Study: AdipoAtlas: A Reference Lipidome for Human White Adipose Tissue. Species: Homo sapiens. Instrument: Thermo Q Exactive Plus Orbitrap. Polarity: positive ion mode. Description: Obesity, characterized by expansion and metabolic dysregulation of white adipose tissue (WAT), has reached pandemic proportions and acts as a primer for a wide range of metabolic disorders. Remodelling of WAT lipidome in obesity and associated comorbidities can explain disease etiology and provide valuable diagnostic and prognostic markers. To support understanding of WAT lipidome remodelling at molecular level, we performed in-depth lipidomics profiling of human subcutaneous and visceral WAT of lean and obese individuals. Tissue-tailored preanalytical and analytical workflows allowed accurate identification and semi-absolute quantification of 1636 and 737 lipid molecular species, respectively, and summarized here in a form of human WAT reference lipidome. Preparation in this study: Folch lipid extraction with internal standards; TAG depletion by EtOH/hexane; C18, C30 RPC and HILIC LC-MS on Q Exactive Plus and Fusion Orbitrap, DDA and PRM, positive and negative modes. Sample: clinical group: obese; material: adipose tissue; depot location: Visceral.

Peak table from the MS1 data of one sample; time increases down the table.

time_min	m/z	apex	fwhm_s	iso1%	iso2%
6.22	872.496	1.7e6	10	-	-
6.22	790.493	1.6e6	11	60	-
6.22	877.014	1.5e6	6	-	-
6.22	1089.365	1.4e6	6	-	-
6.22	918.015	9.7e5	9	-	-
6.22	1034.695	8.3e5	7	-	-
6.22	1037.002	6.6e5	6	-	-
6.22	612.985	6.6e5	14	-	-
6.22	169.751	5.7e5	9	-	-
6.23	677.978	2.6e6	9	46	-
6.23	1171.535	2.4e6	7	147	-
6.23	708.490	1.8e6	11	-	-
6.23	747.001	1.7e6	11	-	-
6.23	759.981	1.6e6	5	-	-
6.23	597.513	1.5e6	7	-	-
6.23	1036.503	1.5e6	5	-	-
6.23	979.692	1.4e6	5	-	-
6.23	1062.029	1.2e6	7	-	-
6.23	795.011	1.2e6	4	64	-
6.23	277.098	1.1e6	4	-	-
6.23	1116.699	6.9e5	5	-	-
6.23	351.216	4.8e5	7	-	-
6.23	186.969	4.5e5	6	-	-
6.24	664.998	2.6e6	11	-	-
6.24	582.995	2.4e6	11	26	-
6.24	994.999	1.9e6	9	-	-
6.24	1077.002	1.7e6	6	-	-
6.24	1061.696	1.7e6	7	-	-
6.24	1118.005	1.5e6	8	-	-
6.24	800.982	1.5e6	5	-	-
6.24	1116.364	9.8e5	5	-	-
6.24	1118.506	8.4e5	8	-	-
6.24	186.912	8.2e5	12	-	-
6.24	1075.015	7.0e5	4	-	-
6.24	690.970	6.9e5	7	-	-
6.25	749.492	2.2e6	10	58	-
6.25	269.013	2.0e6	6	-	-
6.25	829.004	1.8e6	11	-	-
6.25	596.476	1.3e6	10	-	-
6.25	554.973	1.1e6	11	-	-
